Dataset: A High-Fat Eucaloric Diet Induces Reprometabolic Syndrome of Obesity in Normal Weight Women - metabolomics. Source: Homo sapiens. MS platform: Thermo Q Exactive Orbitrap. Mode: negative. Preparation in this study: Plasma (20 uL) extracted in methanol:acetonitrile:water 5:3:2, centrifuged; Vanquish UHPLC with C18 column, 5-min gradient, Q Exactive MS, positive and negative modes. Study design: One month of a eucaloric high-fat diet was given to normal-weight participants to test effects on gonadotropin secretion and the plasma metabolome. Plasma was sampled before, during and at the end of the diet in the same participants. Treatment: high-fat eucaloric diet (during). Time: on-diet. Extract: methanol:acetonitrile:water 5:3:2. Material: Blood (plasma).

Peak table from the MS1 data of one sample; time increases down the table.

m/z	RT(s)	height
389.237	113	5.2e4
367.087	113	2.3e5
72.008	113	2.2e5
595.495	113	1.6e5
619.289	113	1.4e5
322.083	113	1.2e5
135.044	113	1.2e5
780.416	113	8.4e4
321.174	113	8.4e4
303.093	113	6.1e4
114.055	113	5.6e4
524.300	113	5.5e4
571.096	113	4.5e4
128.034	114	2.5e5
180.972	114	1.9e5
595.290	114	1.4e5
155.070	114	8.8e4
115.006	114	8.3e4
262.059	114	7.0e4
297.065	114	3.0e5
551.254	114	2.1e5
182.988	114	1.8e5
131.070	114	7.2e4
206.898	114	5.1e4
112.050	114	5.1e4
134.024	114	3.8e5
279.164	114	3.4e5
248.080	114	2.9e5
211.046	114	2.5e5
166.040	114	1.4e5
103.039	114	8.4e4
149.009	114	7.4e4
379.157	114	7.1e4
190.954	114	5.5e4
226.062	114	5.3e4
323.170	114	5.2e4
167.071	114	5.2e4
291.200	115	3.3e5
421.188	115	2.6e5
452.279	115	2.2e5
116.932	115	1.4e5
324.094	115	1.1e5
299.260	115	1.0e5
254.998	115	9.6e4
99.007	115	4.1e4
205.107	115	4.1e4
435.203	115	3.1e5
243.160	115	2.3e5
566.347	115	1.3e5
241.039	115	9.7e4
116.933	115	8.3e4
100.984	115	8.1e4
596.498	115	6.9e4
101.932	115	4.4e4
132.899	115	4.0e4
353.201	115	3.7e5
223.028	115	1.2e5
636.351	115	9.4e4
720.898	115	8.3e4
479.284	115	6.6e4
208.118	115	6.2e4
291.145	115	5.1e4
100.932	116	3.5e5
138.019	116	2.8e5
172.040	116	2.3e5
810.530	116	2.3e5
253.093	116	2.1e5
397.227	116	1.8e5
569.366	116	1.5e5
608.319	116	1.3e5
323.190	116	1.2e5
500.279	116	1.0e5
305.161	116	8.4e4
612.262	116	7.4e4
584.358	116	7.4e4
240.946	116	6.8e4
378.242	116	6.2e4
222.134	116	6.0e4
393.172	116	5.6e4
449.256	116	5.4e4
256.192	116	5.0e4
161.913	116	4.9e4
184.949	116	4.9e4
230.955	116	4.1e4
305.216	116	1.2e5
441.253	116	6.6e4
115.919	116	1.2e5
136.039	116	8.0e4
588.331	116	6.5e4
166.095	116	4.6e4
556.326	117	2.7e5
313.115	117	2.3e5
201.149	117	1.1e5
622.335	117	1.1e5
597.306	117	9.0e4
305.033	117	8.6e4
367.216	117	6.9e4
156.066	117	1.2e5
151.039	117	1.1e5
303.200	117	1.0e5
229.181	117	8.2e4
203.046	117	6.7e4
162.099	117	2.5e5
407.208	117	2.3e5
307.195	117	1.5e5
788.544	117	1.0e5
183.102	117	9.3e4
405.192	117	9.0e4
760.514	117	8.6e4
331.192	117	7.1e4
218.963	117	5.8e4
747.566	117	5.3e4
329.197	117	5.1e4
287.150	117	4.6e4
650.367	117	4.6e4
156.004	117	3.8e4
568.363	118	3.9e5
208.105	118	2.1e5
337.206	118	2.1e5
144.922	118	1.8e5
811.534	118	1.3e5
602.347	118	9.1e4
750.531	118	8.8e4
480.310	118	8.3e4
866.553	118	6.9e4
108.005	118	5.1e4
761.583	118	5.0e4
232.925	118	4.6e4
664.383	118	4.2e4
786.530	118	3.1e5
150.001	118	2.7e5
284.104	118	6.5e4
871.692	118	4.2e4
333.208	118	3.3e5
834.530	118	2.9e5
778.559	118	2.7e5
199.133	118	1.8e5
381.232	118	1.1e5
419.248	118	1.1e5
353.217	118	7.3e4
295.086	118	6.4e4
652.384	118	6.3e4
371.084	118	5.6e4
826.562	118	5.5e4
918.548	118	5.2e4
590.348	118	5.1e4
125.023	118	4.6e4
94.509	118	4.3e4
293.176	119	3.1e5
223.125	119	1.9e5
804.576	119	1.4e5
580.327	119	1.3e5
885.551	119	1.0e5
803.564	119	9.9e4
373.242	119	6.8e4
765.550	119	6.7e4
351.221	119	6.6e4
604.363	119	6.3e4
666.400	119	6.0e4
238.098	119	6.0e4
538.351	119	5.2e4
168.989	119	4.2e4
197.118	119	4.1e4
238.102	119	3.7e4
283.192	119	2.2e5
321.211	119	1.1e5
277.144	119	9.1e4
419.230	119	6.0e4
232.979	119	3.6e4
152.034	119	1.3e5
257.176	120	1.6e5
199.170	120	1.4e5
473.283	120	7.5e4
284.195	120	3.4e4
343.213	120	1.4e5
498.263	120	1.3e5
632.319	120	1.1e5
433.263	120	9.7e4
646.335	120	9.0e4
660.351	120	8.5e4
375.258	120	6.3e4
504.310	120	5.1e4
636.263	120	4.9e4
225.113	120	4.9e4
528.274	120	4.9e4
389.238	120	4.6e4
112.986	120	4.5e4
680.415	120	4.3e4
497.129	120	4.2e4
195.138	120	3.7e4
478.295	121	1.8e5
270.208	121	1.5e5
305.180	121	5.8e4
281.176	121	5.2e4
223.020	121	7.8e4
357.087	121	4.5e4
313.165	121	3.2e4
265.181	122	1.5e5
211.127	122	1.1e5
313.121	122	9.2e4
262.976	122	5.1e4
524.148	122	4.5e4
257.133	122	4.4e4
122.023	122	3.0e4
269.176	122	7.8e4
215.010	122	7.4e4
281.140	122	3.7e4
802.561	122	2.1e5
764.546	122	1.2e5
315.058	122	6.0e4
599.321	122	5.6e4
268.192	122	4.5e4
160.935	122	4.2e4
276.992	122	3.6e4
99.007	122	3.0e4
215.165	123	2.8e5
337.239	123	2.5e5
297.047	123	2.2e5
209.118	123	2.1e5
445.138	123	2.1e5
626.347	123	1.1e5
431.247	123	5.4e4
417.232	123	4.8e4
215.051	123	1.4e5
507.158	123	5.5e4
153.091	123	2.5e5
285.171	123	3.8e4
192.077	123	3.4e4
503.109	124	2.5e5
213.149	124	2.0e5
191.107	124	1.3e5
612.332	124	8.3e4
291.161	124	7.8e4
125.096	124	7.0e4
248.961	124	6.4e4
405.250	124	6.1e4
112.986	124	5.3e4
331.192	124	4.7e4
627.350	124	4.1e4
198.931	124	3.3e4
311.118	124	1.5e5
521.119	124	8.1e4
299.187	124	6.6e4
179.071	124	4.1e4
878.587	124	4.1e4
141.010	124	3.6e4
141.022	124	3.2e4
319.195	124	5.4e4
300.101	124	4.9e4
359.119	124	4.7e4
224.027	125	1.9e5
285.066	125	1.8e5
225.025	125	1.5e5
286.203	125	1.5e5
155.107	125	9.4e4
91.021	125	8.6e4
226.181	125	6.7e4
505.106	125	5.0e4
295.228	125	4.1e4
828.576	125	3.5e4
793.580	125	1.9e5
806.592	125	5.9e4
552.331	125	5.7e4
932.564	125	5.3e4
871.692	125	5.1e4
311.014	125	4.6e4
272.187	125	4.3e4
841.579	125	4.0e4
373.260	125	3.9e4
371.139	126	3.9e5
403.253	126	2.9e5
580.363	126	2.9e5
359.263	126	2.5e5
566.347	126	1.9e5
876.577	126	1.5e5
271.192	126	1.4e5
421.263	126	1.1e5
524.279	126	6.2e4
353.184	126	6.0e4
422.257	126	5.5e4
538.316	126	4.9e4
295.192	126	4.8e4
197.191	126	4.6e4
436.283	126	4.5e4
487.198	126	3.7e4
282.208	126	2.9e5
421.149	126	1.2e5
365.183	126	8.7e4
164.950	126	8.7e4
102.955	126	8.5e4
420.153	126	7.2e4
116.924	126	6.9e4
497.168	126	6.0e4
371.226	126	5.9e4
167.107	126	3.0e5
277.145	126	1.2e5
319.177	126	4.4e4
269.249	126	3.6e4
840.576	127	8.1e4
225.186	127	4.4e4
96.177	127	3.6e4
113.988	127	3.3e4
161.082	127	2.1e5
202.073	127	8.1e4
125.054	127	6.6e4
92.032	127	6.1e4
493.336	127	4.8e4
181.123	127	3.3e4
219.102	128	6.5e4
361.242	128	5.2e4
587.239	128	4.1e4
468.191	129	3.8e5
211.134	129	3.4e5
417.268	129	3.1e5
419.152	129	2.9e5
817.581	129	1.6e5
309.208	129	1.6e5
385.171	129	1.2e5
407.283	129	8.0e4
371.066	129	7.5e4
283.109	129	7.4e4
404.256	129	6.7e4
367.199	129	6.5e4
229.181	129	2.7e5
213.186	129	8.0e4
467.208	129	5.0e4
792.576	129	4.1e5
818.592	129	2.1e5
830.593	129	5.4e4
743.544	129	4.8e4
791.565	130	3.3e5
505.160	130	9.8e4
297.207	130	6.3e4
367.171	130	5.3e4
329.234	130	4.8e4
878.585	130	4.0e4
459.203	130	4.2e5
384.177	130	3.4e5
285.207	130	2.3e5
241.181	130	2.2e5
433.152	130	1.6e5
357.247	130	1.5e5
225.111	130	1.4e5
371.244	130	1.1e5
487.419	130	1.1e5
481.266	130	1.0e5
463.329	130	1.0e5
339.236	130	8.4e4
448.168	130	6.9e4
378.294	130	6.0e4
295.228	130	4.8e4
450.297	130	4.2e4
197.097	130	1.3e5
425.131	130	1.0e5
368.163	130	9.4e4
435.279	130	9.2e4
343.268	130	7.7e4
844.608	130	6.7e4
430.871	131	6.8e4
474.880	131	5.8e4
752.559	131	4.8e4
91.021	131	2.3e5
428.874	131	7.4e4
243.100	131	6.8e4
327.218	131	6.1e4
490.149	131	1.9e5
359.084	131	1.3e5
225.149	131	1.1e5
445.369	131	1.1e5
491.144	131	9.7e4
316.075	131	8.0e4
96.066	131	7.7e4
501.111	131	5.4e4
717.528	131	4.9e4
816.577	132	3.2e5
504.164	132	2.1e5
297.047	132	2.0e5
891.596	132	1.5e5
253.181	132	1.2e5
411.385	132	9.9e4
135.066	133	3.1e5
185.083	133	2.4e5
94.040	133	2.4e5
188.093	133	2.4e5
225.089	133	2.3e5
187.081	133	8.7e4
187.073	133	8.3e4
160.070	133	8.3e4
175.098	133	7.6e4
842.592	133	7.4e4
728.552	133	7.4e4
218.104	133	7.2e4
200.057	133	7.0e4
241.121	133	6.9e4
215.105	133	6.9e4
152.082	133	6.7e4
821.611	133	6.6e4
176.082	133	6.4e4
131.060	133	6.2e4
375.259	133	5.6e4
